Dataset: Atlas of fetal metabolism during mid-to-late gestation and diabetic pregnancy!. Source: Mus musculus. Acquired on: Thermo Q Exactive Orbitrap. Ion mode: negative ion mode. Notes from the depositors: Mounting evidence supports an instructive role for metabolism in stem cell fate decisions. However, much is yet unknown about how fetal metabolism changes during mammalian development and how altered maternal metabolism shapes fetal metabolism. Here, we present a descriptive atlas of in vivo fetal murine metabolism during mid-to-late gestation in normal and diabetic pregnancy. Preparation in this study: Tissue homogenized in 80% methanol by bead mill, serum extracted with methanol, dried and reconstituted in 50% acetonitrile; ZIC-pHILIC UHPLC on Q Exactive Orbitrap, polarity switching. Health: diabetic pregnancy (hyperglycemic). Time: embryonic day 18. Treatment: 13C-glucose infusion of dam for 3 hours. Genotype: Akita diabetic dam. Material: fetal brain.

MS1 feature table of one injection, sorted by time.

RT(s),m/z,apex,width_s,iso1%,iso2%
357,182.9772,2.1e4,60,-,-
357,160.0061,2.1e4,31,-,-
357,137.0262,2.0e4,60,-,-
357,329.1234,1.7e4,41,-,-
357,185.0443,1.5e4,28,-,-
360,154.0860,2.0e5,31,8,-
360,131.0448,1.4e5,22,-,-
360,88.0390,1.3e5,22,-,-
360,254.0332,1.2e5,19,29,-
360,222.0431,1.1e5,22,-,-
360,405.1033,1.1e5,19,18,-
360,282.0837,9.9e4,25,-,-
360,114.0677,9.1e4,28,-,-
360,242.0403,8.6e4,25,-,-
360,140.0703,8.2e4,218,-,-
360,114.0219,8.1e4,22,-,-
360,182.9957,7.4e4,38,-,-
360,586.1775,6.5e4,13,-,-
360,332.1344,6.1e4,19,-,-
360,336.8977,5.7e4,31,-,-
360,180.1287,5.6e4,22,-,-
360,429.1501,5.4e4,47,-,-
360,205.0817,4.8e4,22,-,-
360,364.9840,4.7e4,50,-,-
360,154.9459,4.6e4,54,-,-
360,232.9237,4.3e4,60,-,-
360,305.0619,4.2e4,19,-,-
360,432.0081,4.1e4,13,-,-
360,138.0216,3.8e4,19,-,-
360,114.0580,3.8e4,25,-,-
360,406.9012,3.8e4,19,-,-
360,217.1183,3.4e4,19,-,-
360,362.9686,3.3e4,22,-,-
360,306.0833,3.2e4,16,-,-
360,414.0705,3.1e4,16,-,-
360,166.0167,3.0e4,25,-,-
360,305.0107,2.8e4,13,-,-
360,253.0307,2.7e4,47,-,-
360,320.0614,2.6e4,28,-,-
360,602.2407,2.4e4,13,-,-
360,94.9548,2.4e4,50,-,-
360,115.0516,2.3e4,19,-,-
360,162.0395,2.2e4,38,-,-
360,363.0199,2.1e4,34,-,-
360,174.9535,1.9e4,50,-,-
360,244.1182,1.7e4,47,-,-
363,354.0822,2.1e5,22,16,-
363,226.0381,1.5e5,22,-,-
363,399.0956,1.5e5,19,-,-
363,361.1397,1.4e5,16,-,-
363,594.2088,9.6e4,19,-,-
363,115.0022,9.1e4,63,-,-
363,333.0114,7.3e4,19,-,-
363,212.0223,6.8e4,19,-,-
363,371.1087,5.9e4,22,-,-
363,216.0866,5.4e4,25,-,-
363,218.0215,4.9e4,25,-,-
363,163.0388,4.5e4,25,-,-
363,312.1194,4.0e4,13,-,-
363,145.0605,3.9e4,28,-,-
363,235.9527,2.9e4,19,-,-
363,246.1088,2.8e4,25,-,-
363,144.0652,2.6e4,69,-,-
363,421.0770,2.5e4,13,-,-
363,240.0539,2.5e4,19,-,-
363,401.1554,2.4e4,16,-,-
363,394.0744,2.1e4,13,-,-
363,174.0761,2.1e4,44,-,-
363,411.0886,2.1e4,16,-,-
363,124.0060,1.8e4,19,-,-
363,197.9566,1.6e4,37,-,-
366,252.1082,1.4e5,19,-,-
366,522.2441,1.2e5,16,27,-
366,369.0976,1.1e5,19,-,-
366,229.0473,9.0e4,19,-,-
366,180.0379,7.0e4,25,-,-
366,135.0437,4.5e4,13,-,-
366,520.2648,4.2e4,13,-,-
366,220.0818,4.1e4,57,-,-
366,287.0633,3.8e4,22,-,-
366,236.0233,2.5e4,25,-,-
366,311.1146,2.3e4,13,-,-
366,118.0213,2.1e4,47,-,-
366,178.0535,2.0e4,13,-,-
366,202.0824,1.9e4,13,-,-
366,154.0609,1.5e4,22,-,-
369,132.0289,2.3e5,26,-,-
369,295.0834,2.1e5,19,13,-
369,334.9907,1.5e5,19,-,-
369,308.9944,1.3e5,22,-,-
369,239.0028,1.3e5,19,-,-
369,141.0655,1.2e5,26,-,-
369,316.9801,1.1e5,19,-,-
369,544.2265,9.2e4,16,-,-
369,159.0762,8.0e4,22,-,-
369,339.1914,7.9e4,16,-,-
369,283.0678,6.0e4,22,-,-
369,167.0120,5.9e4,29,-,-
369,552.2580,4.3e4,16,-,-
369,294.0872,4.3e4,16,-,-
369,333.9942,4.0e4,16,-,-
369,238.0064,3.4e4,19,-,-
369,179.9997,3.2e4,19,-,-
369,324.0564,3.1e4,32,-,-
369,361.1242,2.6e4,41,-,-
369,356.1189,2.4e4,19,-,-
369,201.0869,2.1e4,19,-,-
369,241.0932,2.1e4,13,-,-
373,326.0720,8.1e4,32,-,-
373,363.1529,7.6e4,19,-,-
373,252.0652,7.0e4,26,-,-
373,290.0875,4.6e4,22,-,-
373,378.1050,3.3e4,41,-,-
373,120.0652,3.3e4,22,-,-
373,331.0697,3.3e4,19,-,-
373,338.0030,3.2e4,13,-,-
373,114.0183,3.0e4,41,-,-
373,193.0707,2.5e4,19,-,-
373,304.0796,2.1e4,13,-,-
373,361.1736,2.0e4,13,-,-
373,232.0930,2.0e4,35,-,-
373,164.9538,1.5e4,32,-,-
376,220.1181,1.6e5,22,-,-
376,309.0456,1.4e5,29,12,-
376,135.0106,1.2e5,25,-,-
376,158.1173,1.0e5,22,-,-
376,73.0281,9.5e4,29,-,-
376,99.0437,7.5e4,22,-,-
376,356.0648,5.6e4,16,-,-
376,160.0965,4.5e4,22,-,-
376,185.0057,4.5e4,25,-,-
376,262.1292,4.4e4,16,-,-
376,342.1184,4.1e4,22,-,-
376,502.2755,3.8e4,16,-,-
376,159.0397,3.8e4,19,-,-
376,347.0573,3.2e4,16,-,-
376,330.0662,2.6e4,16,-,-
376,178.1074,2.6e4,19,-,-
376,204.0867,2.3e4,22,-,-
376,338.0540,2.1e4,13,-,-
376,383.2027,1.9e4,16,-,-
376,253.0856,1.7e4,22,-,-
379,360.1293,9.1e4,16,-,-
379,245.1135,7.3e4,25,-,-
379,365.1192,6.5e4,19,-,-
379,141.0155,6.2e4,25,-,-
379,345.1030,6.2e4,25,-,-
379,347.1089,5.6e4,13,-,-
379,211.0384,5.1e4,29,-,-
379,327.1585,4.6e4,22,-,-
379,203.1028,4.0e4,22,-,-
379,236.0767,3.9e4,25,-,-
379,362.1018,3.5e4,19,-,-
379,206.1022,3.0e4,16,-,-
379,339.1096,2.6e4,22,-,-
379,175.0601,1.9e4,32,-,-
379,208.0453,1.8e4,19,-,-
379,160.0239,1.8e4,16,-,-
379,287.1798,1.7e4,16,-,-
379,137.9853,1.7e4,25,-,-
382,383.1129,1.1e5,19,-,-
382,353.1557,5.9e4,16,-,-
382,349.1609,2.6e4,13,-,-
382,175.0237,2.3e4,41,-,-
382,144.1016,2.3e4,19,-,-
382,398.0564,1.7e4,29,-,-
382,72.9917,1.6e4,38,-,-
382,230.9853,1.4e4,25,-,-
385,113.0230,1.3e5,22,16,-
385,367.1041,1.3e5,19,32,23
385,103.0022,1.3e5,25,-,-
385,135.0470,8.7e4,13,-,-
385,283.0293,7.9e4,25,-,-
385,361.0062,6.4e4,25,-,-
385,355.0511,6.0e4,19,-,-
385,152.9944,5.9e4,22,-,-
385,242.0509,5.1e4,19,-,-
385,318.1025,4.7e4,19,-,-
385,326.0880,4.1e4,19,-,-
385,321.1126,4.0e4,16,-,-
385,167.0432,3.6e4,19,-,-
385,353.0717,3.4e4,13,-,-
385,173.0809,3.2e4,25,-,-
385,329.0982,3.1e4,19,-,-
385,366.1078,3.0e4,13,-,-
385,182.0650,2.9e4,22,-,-
385,389.0928,2.7e4,16,-,-
385,319.1060,2.6e4,16,-,-
385,185.0751,2.6e4,25,-,-
385,479.0778,2.5e4,16,-,-
385,195.0738,2.5e4,16,-,-
385,286.9964,2.4e4,16,-,-
385,282.0330,2.1e4,16,-,-
385,313.0774,1.9e4,13,-,-
385,327.0917,1.7e4,13,-,-
385,134.9598,1.7e4,72,-,-
388,437.0690,1.0e5,16,-,-
388,322.0817,8.0e4,22,-,-
388,455.0794,7.4e4,19,-,-
388,325.0403,7.0e4,25,-,-
